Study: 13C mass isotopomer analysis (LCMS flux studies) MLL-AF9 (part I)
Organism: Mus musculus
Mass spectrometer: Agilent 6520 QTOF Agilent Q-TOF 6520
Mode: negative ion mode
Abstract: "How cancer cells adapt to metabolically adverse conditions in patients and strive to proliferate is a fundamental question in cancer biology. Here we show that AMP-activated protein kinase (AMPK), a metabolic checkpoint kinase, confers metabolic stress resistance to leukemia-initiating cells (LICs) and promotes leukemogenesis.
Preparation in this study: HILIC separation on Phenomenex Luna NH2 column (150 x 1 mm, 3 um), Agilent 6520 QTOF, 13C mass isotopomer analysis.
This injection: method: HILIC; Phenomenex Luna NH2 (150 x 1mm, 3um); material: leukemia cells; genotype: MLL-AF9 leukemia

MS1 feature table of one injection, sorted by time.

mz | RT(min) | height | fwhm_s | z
907.585 | 7.38 | 4.9e3 | 33 | 1
271.150 | 7.38 | 1.3e3 | 11 | -
248.042 | 7.38 | 1.3e3 | 26 | -
130.992 | 7.38 | 1.3e3 | 52 | -
181.965 | 7.40 | 5.6e3 | 40 | -
856.559 | 7.40 | 1.6e3 | 36 | -
756.522 | 7.40 | 1.3e3 | 27 | 1
272.999 | 7.41 | 3.0e3 | 26 | -
642.592 | 7.41 | 1.9e3 | 166 | 1
674.482 | 7.41 | 1.4e3 | 10 | -
395.276 | 7.41 | 1.4e3 | 20 | -
523.101 | 7.41 | 1.2e3 | 20 | -
272.005 | 7.43 | 2.3e3 | 23 | -
391.287 | 7.43 | 1.9e3 | 50 | -
522.101 | 7.45 | 2.0e3 | 16 | -
417.999 | 7.45 | 1.9e3 | 23 | -
1006.584 | 7.45 | 1.5e3 | 22 | 1
825.650 | 7.45 | 1.4e3 | 40 | -
734.540 | 7.45 | 1.3e3 | 75 | -
501.077 | 7.46 | 5.0e3 | 9 | -
874.095 | 7.46 | 3.1e3 | 12 | -
896.072 | 7.46 | 1.7e3 | 15 | -
624.064 | 7.48 | 5.2e3 | 14 | 1
271.094 | 7.48 | 3.3e3 | 31 | -
826.592 | 7.48 | 2.5e3 | 25 | -
677.544 | 7.48 | 2.4e3 | 192 | 1
537.006 | 7.50 | 2.3e3 | 19 | -
261.054 | 7.50 | 1.8e3 | 19 | -
896.078 | 7.50 | 1.6e3 | 12 | -
79.957 | 7.51 | 4.9e3 | 25 | -
374.034 | 7.51 | 2.2e3 | 15 | -
646.046 | 7.51 | 2.0e3 | 16 | -
631.139 | 7.51 | 1.8e3 | 20 | -
876.091 | 7.51 | 1.4e3 | 14 | -
678.455 | 7.53 | 4.0e3 | 52 | 1
251.021 | 7.53 | 3.1e3 | 21 | -
687.607 | 7.53 | 2.1e3 | 80 | -
543.014 | 7.53 | 1.7e3 | 22 | -
597.527 | 7.55 | 2.6e3 | 64 | 1
771.061 | 7.55 | 2.4e3 | 16 | -
